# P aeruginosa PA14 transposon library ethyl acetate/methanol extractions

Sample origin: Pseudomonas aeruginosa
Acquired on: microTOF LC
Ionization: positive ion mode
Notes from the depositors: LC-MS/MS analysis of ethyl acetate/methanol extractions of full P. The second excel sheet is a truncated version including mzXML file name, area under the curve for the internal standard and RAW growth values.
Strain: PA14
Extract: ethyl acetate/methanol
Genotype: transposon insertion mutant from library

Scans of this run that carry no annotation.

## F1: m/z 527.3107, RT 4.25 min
m/e	184.081	185.081	202.047	209.083	223.909	245.115	257.113	260.158	270.186	271.188	272.206	277.186	314.849	338.379	357.026	357.190	367.105	381.260	383.265	392.176	427.486	527.313
INTENSITY	5	5	8	6	4	4	5	6	100	8	24	3	7	4	6	16	3	18	7	7	5	15

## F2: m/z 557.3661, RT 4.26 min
m/e	100.072	185.086	186.093	211.134	221.133	260.168	267.133	270.187	271.191	272.200	273.202	274.180	284.201	285.213	286.184	287.184	288.196	289.196	298.207	373.200	378.005	395.098
INTENSITY	5	7	4	5	4	5	5	100	13	88	8	4	11	4	59	19	61	14	6	7	6	5

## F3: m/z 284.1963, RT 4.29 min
m/e	130.065	146.058	158.060	159.068	160.075	162.055	171.067	172.074	175.063	176.069	183.066	184.075	185.081	186.062	188.071	198.091	199.097	202.087	212.107	226.123	240.140	284.200
INTENSITY	13	13	23	78	18	33	7	34	19	7	20	69	20	20	14	100	8	12	18	7	13	20

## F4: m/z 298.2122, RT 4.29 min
m/e	69.067	130.087	132.035	159.065	160.073	172.075	172.985	173.081	174.081	175.062	177.041	184.076	186.084	198.086	211.116	212.101	214.118	240.160	272.168	282.188	283.139	296.208
INTENSITY	17	15	13	90	12	100	14	20	13	14	42	22	83	25	14	22	12	15	16	25	13	64

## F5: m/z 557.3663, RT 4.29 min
m/e	159.075	160.077	174.161	186.093	187.086	259.131	270.184	271.187	272.203	273.205	274.180	285.213	286.180	287.177	288.196	289.197	292.177	300.206	301.168	355.186	433.212	522.834
INTENSITY	4	3	3	3	4	3	100	28	86	8	3	6	56	13	56	14	7	3	3	3	3	5

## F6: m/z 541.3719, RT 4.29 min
m/e	269.171	270.185	271.189	272.201	273.205	274.180	276.030	286.187	287.186	300.118	321.945	331.125	364.094
INTENSITY	3	100	12	82	11	2	2	4	4	3	2	3	2

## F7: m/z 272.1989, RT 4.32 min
m/e	146.058	158.059	159.068	160.072	168.079	169.082	172.075	173.081	175.064	183.066	184.076	185.082	186.088	187.092	198.090	199.094	270.186	272.202
INTENSITY	1	1	36	5	3	1	18	4	2	1	23	12	6	1	3	1	39	100

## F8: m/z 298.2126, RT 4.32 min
m/e	86.032	130.061	143.067	146.051	156.074	158.057	159.067	160.071	168.082	172.075	184.072	185.086	197.085	198.086	199.100	210.089	212.101	224.109	230.122	240.145	296.205	298.215
INTENSITY	4	4	4	4	4	11	72	9	3	44	10	7	5	8	5	5	7	4	4	3	14	100

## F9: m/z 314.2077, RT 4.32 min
m/e	105.042	129.071	158.064	159.068	160.076	172.072	173.077	175.054	183.071	184.073	185.082	186.086	188.062	210.089	211.095	216.102	225.102	245.104	254.147	298.210	312.196	314.212
INTENSITY	10	11	30	88	11	62	17	16	12	24	23	18	15	17	16	20	12	22	11	11	17	100

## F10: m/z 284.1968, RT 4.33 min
m/e	146.060	158.059	159.067	160.076	162.054	171.068	172.073	174.056	175.062	176.070	183.068	184.075	185.081	186.058	188.071	198.091	199.096	202.087	212.105	226.122	240.138	284.199
INTENSITY	6	18	35	8	17	8	31	8	15	9	30	79	16	21	11	100	17	8	13	15	15	14

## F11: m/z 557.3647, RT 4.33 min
m/e	159.068	160.978	184.086	185.081	198.097	202.083	211.060	212.053	270.186	271.189	272.201	273.201	284.188	286.181	287.186	288.194	289.197	290.197	300.206	360.357	399.251	437.187
INTENSITY	5	4	4	3	3	4	5	3	81	21	82	11	6	100	10	83	17	5	3	4	3	3

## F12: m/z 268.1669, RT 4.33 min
m/e	159.067	160.075	168.081	172.076	173.081	183.067	184.075	185.083	186.089	198.091	199.097
INTENSITY	42	4	12	25	4	4	100	51	11	9	4

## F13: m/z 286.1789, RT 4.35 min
m/e	130.065	146.060	156.080	158.059	159.068	160.073	162.054	172.076	174.055	175.062	176.069	183.068	184.076	185.083	186.076	188.070	198.091	199.096	212.107	226.123	240.138	286.182
INTENSITY	3	4	4	11	36	7	16	16	4	10	5	15	37	11	5	5	44	11	7	5	6	100

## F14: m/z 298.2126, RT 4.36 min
m/e	145.042	146.053	158.057	159.067	160.070	161.075	162.063	168.000	172.075	173.080	176.103	184.076	186.086	196.075	198.090	210.089	212.103	213.121	216.106	236.097	296.199	298.216
INTENSITY	2	2	6	42	13	4	2	3	41	6	2	5	4	2	6	3	2	2	4	2	6	100

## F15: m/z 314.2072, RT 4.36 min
m/e	94.063	146.051	158.057	159.069	160.077	162.054	172.075	173.070	175.059	176.064	184.073	185.083	186.093	188.069	196.077	209.074	216.101	233.159	245.111	296.209	297.191	314.211
INTENSITY	8	9	14	44	20	22	63	10	31	15	22	24	8	43	13	9	15	9	14	18	9	100

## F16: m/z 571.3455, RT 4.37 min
m/e	159.068	198.092	272.200	286.180	287.183	288.195	289.197	298.208
INTENSITY	3	3	3	100	13	13	2	3

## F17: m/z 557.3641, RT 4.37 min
m/e	158.064	159.067	160.073	202.087	270.185	271.189	272.201	273.205	286.180	287.184	288.196	289.195	294.075	298.219	317.875	382.093	395.376	424.224	471.307	473.912
INTENSITY	2	4	2	2	75	21	51	13	100	35	30	4	2	4	2	2	2	2	2	3

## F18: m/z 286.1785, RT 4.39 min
m/e	144.045	146.062	147.069	158.059	159.068	160.071	162.054	172.076	175.063	176.069	183.068	184.074	185.082	186.085	188.068	198.092	199.096	212.107	240.139	270.183	284.201	286.182
INTENSITY	7	7	7	18	100	8	25	31	39	9	10	43	10	19	8	49	11	8	5	6	8	86

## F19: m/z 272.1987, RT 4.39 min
m/e	159.068	160.072	168.080	172.076	173.081	174.081	175.062	184.076	185.082	186.089	198.091	199.095	270.188	272.203
INTENSITY	32	3	2	16	3	1	4	23	13	5	3	1	37	100

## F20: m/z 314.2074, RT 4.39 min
m/e	132.043	146.064	158.059	159.069	160.066	172.074	175.063	184.078	185.084	186.081	188.073	198.091	199.101	200.100	202.091	216.102	226.121	227.099	245.107	296.208	312.198	314.211
INTENSITY	7	10	11	40	11	45	23	11	7	10	9	17	10	8	6	16	6	6	9	8	11	100

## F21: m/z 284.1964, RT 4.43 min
m/e	130.067	133.055	146.059	147.064	158.062	159.068	160.073	162.059	172.076	173.081	174.058	175.063	183.066	184.077	186.060	188.069	198.092	199.098	201.090	212.106	213.114	226.124
INTENSITY	4	4	10	6	10	100	17	8	30	9	8	34	6	26	23	12	36	7	4	9	5	6

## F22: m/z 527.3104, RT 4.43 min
m/e	184.073	211.132	215.201	228.135	241.090	270.184	271.184	272.200	277.176	287.143	308.099	351.125	355.210	357.188	359.198	381.258	382.251	423.267	504.288	527.314
INTENSITY	8	13	6	8	6	100	7	18	6	8	6	8	7	17	6	18	10	6	8	48

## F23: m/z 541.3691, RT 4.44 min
m/e	270.187	271.189	272.200	273.204
INTENSITY	100	25	37	6

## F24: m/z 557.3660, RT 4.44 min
m/e	159.091	270.187	271.190	272.199	273.205	284.205	285.200	286.185	288.198	289.199	290.197	298.222	318.206	331.799	508.591
INTENSITY	3	100	26	59	8	26	5	4	43	6	4	2	2	3	2

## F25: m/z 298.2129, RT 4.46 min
m/e	146.062	158.059	159.068	160.073	172.076	173.081	175.064	176.067	183.067	184.076	185.083	186.089	188.072	197.084	198.091	199.096	200.102	210.091	212.108	228.145	296.201	298.217
INTENSITY	2	5	45	9	42	12	2	2	2	5	3	5	2	3	5	3	2	3	3	2	12	100

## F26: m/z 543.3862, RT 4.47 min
m/e	270.185	271.190	272.202	273.203
INTENSITY	20	7	100	16

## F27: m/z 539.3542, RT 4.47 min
m/e	141.994	184.073	197.014	269.259	270.186	271.190	272.202	273.204	276.698	306.088	312.196	383.740	433.477
INTENSITY	2	3	3	2	83	14	100	11	3	2	2	3	4

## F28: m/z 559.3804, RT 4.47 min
m/e	159.065	270.186	271.199	272.201	273.206	286.191	288.196	289.200
INTENSITY	2	22	3	100	18	3	62	17

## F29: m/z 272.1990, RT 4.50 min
m/e	130.067	146.055	147.066	158.060	159.068	160.072	168.078	172.076	173.080	175.062	184.075	185.083	186.086	188.071	198.089	270.185	272.203
INTENSITY	1	1	2	1	52	8	2	26	6	9	23	8	4	2	2	23	100

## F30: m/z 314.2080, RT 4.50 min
m/e	158.059	159.067	160.072	162.054	172.076	173.079	174.055	175.061	184.077	185.080	186.086	188.072	196.075	198.092	199.093	200.099	210.092	216.104	230.119	296.201	312.198	314.211
INTENSITY	14	53	15	10	41	7	7	23	16	5	10	11	12	11	6	6	7	8	5	16	6	100

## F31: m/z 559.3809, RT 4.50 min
m/e	159.075	169.100	192.150	200.094	217.122	238.120	257.113	270.186	271.189	272.201	273.204	274.182	286.181	288.197	289.203	290.219	295.060	298.215	335.069	356.027	360.140	406.454
INTENSITY	4	3	4	2	2	4	2	67	20	90	23	3	7	100	10	4	3	4	3	3	3	3

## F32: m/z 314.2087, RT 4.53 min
m/e	146.056	158.059	159.067	160.071	162.053	172.075	173.087	174.054	175.062	176.068	184.074	185.080	188.072	196.077	198.092	202.086	210.093	212.102	216.101	226.126	296.200	314.212
INTENSITY	7	9	59	10	16	29	7	6	12	7	20	7	6	6	10	7	7	7	9	6	9	100

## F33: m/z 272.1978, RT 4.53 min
m/e	145.052	146.060	147.065	158.064	159.067	160.073	168.081	170.049	172.075	173.080	175.062	176.069	184.075	185.082	186.062	188.069	189.070	198.096	200.103	214.116	270.187	272.200
INTENSITY	2	3	3	2	39	5	2	1	18	3	10	2	26	10	8	1	1	2	2	1	29	100

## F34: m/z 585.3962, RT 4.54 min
m/e	116.985	171.071	172.072	263.117	269.106	271.180	272.201	285.213	286.204	288.201	296.196	297.199	298.217	299.220	300.223	312.218	314.222	315.210	349.157	389.693	446.755	533.262
INTENSITY	5	4	6	5	5	11	6	4	6	25	10	8	100	35	6	5	9	10	4	5	6	6

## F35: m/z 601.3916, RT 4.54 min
m/e	129.057	146.056	159.063	160.073	172.075	174.060	184.085	192.990	272.199	284.206	288.196	289.204	309.151	310.992	312.196	314.211	315.216	329.098	373.224	409.157	409.479	562.305
INTENSITY	4	4	4	3	4	4	3	3	3	3	26	6	3	4	4	100	15	3	4	3	4	3

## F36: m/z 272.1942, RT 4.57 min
m/e	118.056	133.055	146.059	147.066	158.056	159.068	160.073	168.083	172.074	173.088	174.056	175.063	176.073	184.074	185.082	186.055	188.074	198.094	199.102	202.092	217.978	270.186
INTENSITY	4	5	9	7	5	81	7	15	49	14	6	70	6	60	33	67	30	6	6	7	7	100

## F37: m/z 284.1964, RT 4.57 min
m/e	119.076	130.068	146.059	147.066	159.067	160.078	162.053	172.075	173.084	174.052	175.062	176.066	184.075	185.080	186.056	187.060	188.069	198.088	200.070	202.087	216.095	284.200
INTENSITY	4	4	23	14	25	5	6	15	7	26	99	13	21	14	100	8	24	8	8	5	7	29

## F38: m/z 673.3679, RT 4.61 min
m/e	169.050	183.002	196.031	211.132	221.069	254.137	275.110	285.030	295.159	315.105	338.989	345.676	381.257	382.249	418.976	419.172	503.241	527.315	527.596	537.214	565.136	673.370
INTENSITY	9	8	6	14	7	6	11	10	10	56	9	9	48	10	7	9	13	28	7	11	8	100

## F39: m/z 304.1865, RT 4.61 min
m/e	135.115	146.064	147.067	148.058	159.068	160.073	162.052	163.055	172.077	174.026	175.061	175.991	176.069	177.067	186.092	188.067	189.076	233.139	245.141	301.190	302.210	304.189
INTENSITY	16	12	27	12	95	11	19	13	11	12	94	12	22	11	12	9	18	10	14	21	100	42

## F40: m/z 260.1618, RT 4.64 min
m/e	103.980	119.069	146.060	147.064	148.068	153.055	159.065	163.055	171.089	174.060	175.063	176.067	177.075	179.219	186.058	187.055	188.077	198.089	202.112	214.106	258.150	260.164
INTENSITY	1	2	5	9	2	1	1	1	1	3	38	5	2	2	5	2	7	1	2	2	3	100

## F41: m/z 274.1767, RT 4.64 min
m/e	147.071	159.069	160.072	161.043	172.082	174.060	175.063	176.071	182.098	185.078	186.059	187.057	188.070	191.060	202.080	203.090	229.176	245.214	249.102	256.133	272.063	272.198
INTENSITY	7	27	6	5	10	8	58	5	5	7	37	13	32	6	11	4	5	6	4	6	8	100

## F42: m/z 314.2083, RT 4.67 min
m/e	144.045	146.060	158.060	159.068	160.075	162.055	172.075	173.075	174.057	175.062	176.066	183.070	184.074	185.083	186.082	188.071	196.076	198.090	199.101	216.100	296.201	312.207
INTENSITY	10	11	25	100	22	25	60	11	16	45	11	17	83	40	12	23	22	30	11	22	10	11

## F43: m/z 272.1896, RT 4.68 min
m/e	105.035	117.047	130.065	140.041	142.070	146.062	159.069	160.076	167.089	172.073	173.069	175.062	184.076	184.142	186.068	198.089	199.097	211.098	214.088	227.221	233.968	270.184
INTENSITY	12	9	9	13	10	26	100	22	11	14	15	47	47	10	20	9	12	9	12	9	9	91

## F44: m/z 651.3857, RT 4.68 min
m/e	69.062	83.047	95.036	97.063	111.039	111.118	129.055	135.117	153.128	154.131	171.141	172.140	189.147	195.059	197.077	201.075	213.075	239.092	257.101	275.109	294.124	294.944
INTENSITY	3	4	4	5	6	4	10	20	100	11	68	8	6	4	3	5	4	5	5	4	3	6

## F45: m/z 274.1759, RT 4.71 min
m/e	131.070	146.056	147.075	158.056	159.066	160.070	172.078	173.077	174.052	175.063	186.054	188.064	191.974	192.071	197.076	201.088	214.128	249.958	267.978	271.233	272.201	272.309
INTENSITY	8	11	10	8	70	7	33	9	25	56	10	8	9	11	7	7	10	6	10	6	100	10

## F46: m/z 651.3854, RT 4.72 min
m/e	97.061	110.099	111.041	135.116	147.062	153.052	153.127	154.131	171.137	172.142	183.062	189.148	190.150	193.097	239.095	240.091	243.849	275.119	276.115	294.943	323.258	333.997
INTENSITY	4	4	3	19	11	4	100	16	89	10	4	8	3	4	8	4	3	3	3	6	3	4

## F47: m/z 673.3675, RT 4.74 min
m/e	85.024	143.090	150.019	153.131	169.046	185.095	211.130	225.036	263.055	281.126	287.115	315.108	316.111	333.116	381.260	382.263	399.264	409.176	503.246	504.236	527.314	673.377
INTENSITY	7	7	9	7	6	6	12	8	7	7	7	73	19	11	72	18	6	9	43	8	14	100

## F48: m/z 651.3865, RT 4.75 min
m/e	69.067	83.049	85.026	95.086	109.098	111.048	135.116	136.117	147.061	153.056	153.127	154.131	171.064	171.138	172.139	189.149	221.085	239.096	257.102	269.096	275.113	293.121
INTENSITY	6	4	4	5	5	5	21	5	4	18	100	13	6	54	12	18	5	9	5	3	9	6

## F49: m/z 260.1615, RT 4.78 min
m/e	104.045	115.049	119.069	121.067	133.055	134.057	134.929	146.064	147.066	148.066	158.068	159.067	160.074	170.097	175.064	176.067	186.051	187.985	188.072	195.933	252.828	260.165
INTENSITY	3	3	3	2	2	4	2	5	11	2	2	6	4	2	29	10	8	2	7	3	2	100

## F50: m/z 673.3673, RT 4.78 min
m/e	121.067	130.065	177.007	201.060	211.129	273.157	295.148	313.132	315.103	331.137	334.113	357.185	381.260	382.261	385.227	403.056	503.242	504.245	519.211	527.316	528.318	529.317
INTENSITY	8	8	8	7	39	7	16	7	100	14	7	20	70	18	7	7	48	10	7	28	17	8

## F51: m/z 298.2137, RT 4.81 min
m/e	145.056	147.067	159.068	160.068	168.079	169.082	172.076	173.081	174.053	175.063	176.070	183.067	184.077	185.082	186.089	198.093	200.070	210.091	212.112	235.080	296.197	298.217
INTENSITY	2	2	42	2	3	2	23	4	5	6	2	2	33	17	7	6	2	3	3	2	4	100

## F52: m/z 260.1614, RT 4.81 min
m/e	93.052	142.062	143.976	145.041	146.059	147.066	159.092	162.055	172.056	175.063	176.071	177.067	184.081	186.059	187.060	188.075	189.102	198.071	198.924	200.112	252.960	258.149
INTENSITY	6	6	5	4	16	26	6	10	5	100	24	4	4	15	8	8	4	6	4	6	5	11

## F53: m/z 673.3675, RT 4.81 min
m/e	111.077	135.115	161.010	171.129	177.007	187.060	227.039	287.105	303.063	315.103	321.980	333.110	334.125	357.197	381.263	382.262	414.331	444.186	503.246	527.317	528.327	537.214
INTENSITY	9	9	10	12	10	12	11	10	14	65	10	12	14	16	100	28	13	12	43	43	13	14

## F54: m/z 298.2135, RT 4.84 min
m/e	104.045	145.059	159.067	160.072	167.076	168.079	169.084	172.075	173.082	183.068	184.076	185.081	186.090	188.076	196.074	198.089	199.101	207.822	210.092	211.095	242.154	296.199
INTENSITY	3	3	100	8	3	9	3	77	11	5	73	50	23	4	7	17	3	3	7	5	2	13

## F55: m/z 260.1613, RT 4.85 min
m/e	105.055	130.068	147.069	155.065	158.064	159.070	162.055	175.061	176.059	186.053	187.061	188.071	189.076	221.075	258.145	260.164
INTENSITY	3	3	5	3	4	5	2	51	5	9	3	16	5	2	5	100

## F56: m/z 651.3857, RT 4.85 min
m/e	69.067	81.069	83.045	109.105	111.114	135.117	147.064	153.056	153.126	154.133	171.138	172.140	189.144	197.049	224.052	231.100	257.095	260.878	275.113	293.122	314.227	341.258
INTENSITY	6	3	3	3	4	15	6	9	100	8	68	6	9	3	4	3	3	3	8	10	4	4

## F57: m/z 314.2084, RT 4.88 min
m/e	146.060	147.067	158.057	159.067	160.073	162.053	172.076	173.079	174.058	175.062	176.070	183.065	184.074	185.080	186.078	188.071	189.073	198.093	202.083	245.105	312.231	314.213
INTENSITY	8	6	6	36	3	8	8	3	8	30	6	7	16	3	5	18	4	13	4	3	10	100

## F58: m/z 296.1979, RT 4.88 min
m/e	130.065	158.061	159.068	160.080	168.082	172.075	173.083	182.089	183.066	183.131	184.076	185.083	186.089	196.071	197.079	198.091	199.097	200.102	210.092	211.099	212.105	296.199
INTENSITY	3	5	50	3	16	31	5	3	3	2	100	60	8	5	2	20	3	7	8	7	3	11

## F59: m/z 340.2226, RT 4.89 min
m/e	79.056	133.063	143.014	158.060	159.065	160.070	172.078	173.069	174.077	175.062	184.073	186.048	189.044	196.074	198.089	200.067	210.094	214.085	216.128	242.110	272.174	340.227
INTENSITY	12	11	14	11	21	24	11	11	17	21	16	39	11	16	19	13	17	24	14	16	12	100

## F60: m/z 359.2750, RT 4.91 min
m/e	69.067	81.076	83.084	93.070	97.060	98.061	101.005	105.075	107.087	111.083	115.077	129.129	135.118	153.127	154.134	169.043	171.137	173.145	187.046	241.129	284.202	304.163
INTENSITY	8	8	11	7	9	7	7	5	10	12	8	6	43	100	10	5	9	7	5	6	6	6

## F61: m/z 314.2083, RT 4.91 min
m/e	146.058	147.062	158.060	159.067	162.056	172.076	173.082	174.056	175.063	176.073	183.067	184.074	185.083	186.084	188.070	198.090	199.091	202.087	212.107	298.218	312.225	314.213
INTENSITY	11	5	8	30	13	15	3	7	28	4	4	18	11	7	14	22	4	4	9	5	12	100

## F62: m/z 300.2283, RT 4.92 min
m/e	159.067	160.071	168.079	172.073	173.081	174.085	184.077	185.084	186.089	187.088	198.091	298.218
INTENSITY	59	9	3	36	8	2	28	19	9	2	6	100

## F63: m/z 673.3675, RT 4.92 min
m/e	169.051	171.141	173.009	199.023	201.006	211.125	315.105	316.104	331.134	333.110	357.180	367.081	381.262	382.263	391.148	409.148	503.246	504.251	519.216	527.320	528.320	537.223
INTENSITY	10	7	11	7	6	25	100	10	8	13	10	7	96	28	8	7	47	8	7	37	7	11
